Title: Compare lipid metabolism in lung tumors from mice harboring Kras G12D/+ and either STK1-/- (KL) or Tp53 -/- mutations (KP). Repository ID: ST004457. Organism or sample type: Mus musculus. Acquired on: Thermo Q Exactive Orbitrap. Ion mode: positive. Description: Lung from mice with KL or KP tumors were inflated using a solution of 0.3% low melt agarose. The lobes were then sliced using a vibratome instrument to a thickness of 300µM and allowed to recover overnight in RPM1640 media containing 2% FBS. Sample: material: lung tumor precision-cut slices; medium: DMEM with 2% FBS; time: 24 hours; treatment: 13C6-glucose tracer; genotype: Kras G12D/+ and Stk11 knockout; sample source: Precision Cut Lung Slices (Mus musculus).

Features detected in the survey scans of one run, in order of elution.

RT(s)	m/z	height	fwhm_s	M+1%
677	738.554	1.8e6	4	-
677	1750.120	1.4e6	5	80
677	1184.803	1.3e6	6	-
677	642.584	1.1e6	7	66
677	858.754	1.1e6	5	-
677	1458.051	4.5e6	6	72
677	693.600	3.9e6	5	51
677	809.605	2.3e6	5	59
677	822.563	2.2e6	5	48
677	1480.064	1.7e6	9	50
677	1506.049	1.6e6	3	75
677	827.663	1.6e6	6	65
677	675.589	1.5e6	5	42
678	633.554	1.3e6	6	-
678	828.553	5.8e6	6	36
678	831.562	3.6e6	6	53
678	620.565	3.6e6	7	-
678	789.573	2.9e6	5	53
678	787.567	2.8e6	5	-
678	786.563	2.7e6	5	-
678	951.819	2.6e6	28	40
678	1183.800	1.5e6	6	-
678	1723.099	1.4e6	3	92
678	649.400	1.2e6	4	-
678	1527.063	8.4e5	6	148
679	654.544	8.1e6	9	-
679	727.575	4.0e6	5	-
679	785.560	2.9e6	5	-
679	1434.050	2.9e6	8	-
679	700.549	2.8e6	5	-
679	788.570	2.3e6	5	-
679	712.527	1.7e6	6	70
679	826.558	1.4e6	5	-
679	709.578	1.4e6	5	-
679	1618.094	1.2e6	8	-
679	776.578	1.0e6	10	-
679	846.594	5.5e6	5	44
679	705.565	3.8e6	4	48
679	698.541	2.9e6	4	-
679	1509.071	2.8e6	7	-
679	699.546	2.7e6	5	-
679	1553.078	2.3e6	6	-
679	1482.052	1.2e6	4	93
679	1555.086	1.2e6	8	-
679	829.568	1.2e6	4	76
679	800.520	1.0e6	5	53
680	862.624	6.3e6	5	59
680	766.538	2.8e6	6	57
680	686.475	2.4e6	6	54
680	760.200	1.2e6	5	48
680	805.572	1.2e6	4	-
680	1635.084	9.0e5	3	-
680	742.537	3.1e6	16	-
680	806.573	1.2e6	3	-
681	761.561	3.2e6	6	-
681	764.571	3.2e6	5	-
681	762.563	2.8e6	6	-
681	1435.054	2.3e6	9	-
681	1554.081	2.1e6	6	-
681	769.587	1.8e6	7	38
681	1422.051	1.8e6	6	73
681	1611.084	1.6e6	6	116
681	1533.089	1.5e6	4	-
681	1556.087	1.2e6	3	-
681	1649.083	8.3e5	11	-
681	1567.077	8.2e5	10	-
681	622.598	7.9e5	10	-
681	822.594	6.0e6	5	32
681	1484.067	5.9e6	5	98
681	819.584	5.1e6	6	43
681	662.511	5.1e6	5	36
681	1505.078	4.6e6	6	85
681	1529.078	4.4e6	4	77
681	1487.078	4.0e6	4	63
681	1508.068	2.8e6	7	-
681	781.568	2.7e6	5	74
681	776.520	1.3e6	5	-
681	1469.097	1.0e6	4	-
681	616.578	9.3e5	6	-
681	1446.051	8.2e5	3	-
681	1577.080	7.9e5	3	79
682	765.574	3.4e6	6	75
682	739.499	2.5e6	5	49
682	797.530	2.1e6	7	-
682	873.620	1.0e6	4	-
682	821.530	9.9e5	8	-
682	930.606	5.8e6	6	-
682	736.490	5.5e6	6	40
682	815.551	4.3e6	11	-
682	763.567	3.7e6	5	-
682	753.523	3.1e6	9	-
682	802.556	2.4e6	5	44
682	1587.082	1.7e6	6	90
682	933.617	1.5e6	7	56
682	838.595	1.5e6	5	48
682	1542.073	1.2e6	9	-
682	620.591	9.0e5	11	-
682	1613.090	9.0e5	8	-
682	1575.092	7.9e5	3	-
683	913.580	3.3e6	6	58
683	916.589	1.2e6	4	-
683	615.574	9.0e5	4	-
683	1624.078	8.6e5	7	77
683	753.574	5.4e6	6	-
683	694.479	2.0e6	6	41
683	736.583	1.7e6	5	-
684	672.554	1.3e6	3	53
684	547.471	8.8e5	9	-
684	786.506	8.5e5	7	-
684	752.519	6.0e6	10	-
684	691.501	6.0e6	5	30
684	987.521	3.7e6	5	67
684	814.594	1.8e6	6	65
684	668.541	1.6e6	4	35
684	796.548	1.5e6	6	42
684	863.788	1.2e6	11	48
684	816.555	9.2e5	6	-
685	982.566	4.1e6	5	70
685	738.542	3.6e6	6	36
685	715.501	3.3e6	6	-
685	791.552	2.0e6	7	-
685	824.580	1.7e6	9	47
685	766.594	1.5e6	6	39
685	1394.058	1.2e6	6	67
685	721.645	8.4e5	9	-
686	591.534	4.3e6	5	44
686	834.525	2.1e6	9	-
686	927.810	1.4e6	19	-
686	699.528	8.2e5	3	-
686	785.605	3.4e6	5	52
686	768.582	1.8e6	9	-
686	690.496	1.6e6	7	-
686	594.544	1.1e6	4	-
686	850.559	9.0e5	10	47
686	763.547	8.9e5	5	-
686	531.462	8.3e5	18	-
687	1534.083	5.2e6	5	95
687	889.580	5.1e6	5	54
687	1448.068	3.0e6	5	87
687	656.560	2.7e6	9	48
687	862.785	2.2e6	26	-
687	632.560	1.9e6	5	39
687	826.536	1.7e6	5	52
687	811.578	1.5e6	6	-
687	971.788	1.4e6	11	42
687	784.584	1.4e6	5	52
687	1522.083	1.2e6	5	-
687	899.780	1.0e6	14	-
687	540.535	8.9e5	5	-
687	741.542	8.6e5	4	-
687	906.606	6.9e6	5	-
687	842.590	6.4e6	5	53
687	743.541	1.6e6	8	-
687	858.524	1.1e6	12	52
687	1255.788	1.0e6	5	79
687	534.488	9.4e5	4	-
687	892.589	9.3e5	6	54
687	728.571	9.2e5	8	-
687	887.788	9.1e5	10	-
687	845.599	9.0e5	4	-
687	790.574	8.6e5	3	-
688	825.563	2.7e6	4	52
688	740.520	1.7e6	3	-
688	848.610	1.6e6	4	45
688	689.531	1.1e6	7	-
688	696.496	8.9e5	5	-
688	926.807	6.0e6	21	-
688	1510.083	3.7e6	5	103
688	646.581	2.4e6	4	53
688	802.535	1.9e6	5	42
688	823.748	1.7e6	16	-
688	564.429	1.6e6	4	-
688	516.425	1.5e6	4	-
688	1585.103	1.3e6	4	-
688	1523.087	1.2e6	4	60
689	765.515	9.0e6	5	48
689	1562.106	1.9e6	3	-
689	835.621	1.7e6	5	56
689	1498.082	1.6e6	12	77
689	886.785	1.5e6	8	-
689	1450.074	1.4e6	6	-
689	691.574	1.2e6	4	45
689	746.533	1.2e6	7	-
689	959.622	9.5e5	4	-
689	1608.100	9.3e5	6	-
689	729.574	8.9e5	7	-
689	1512.097	7.6e6	4	101
689	881.578	5.7e6	4	48
689	637.555	2.4e6	5	63
689	894.599	1.6e6	4	59
690	688.527	3.8e6	6	-
690	1474.082	3.2e6	4	105
690	897.584	3.1e6	5	55
690	764.557	1.1e6	4	-
690	676.490	9.2e5	5	-
690	636.496	9.3e5	4	-
690	1500.089	8.3e5	5	86
691	1433.104	8.4e6	4	88
691	741.515	8.4e6	5	40
691	681.523	3.3e6	4	43
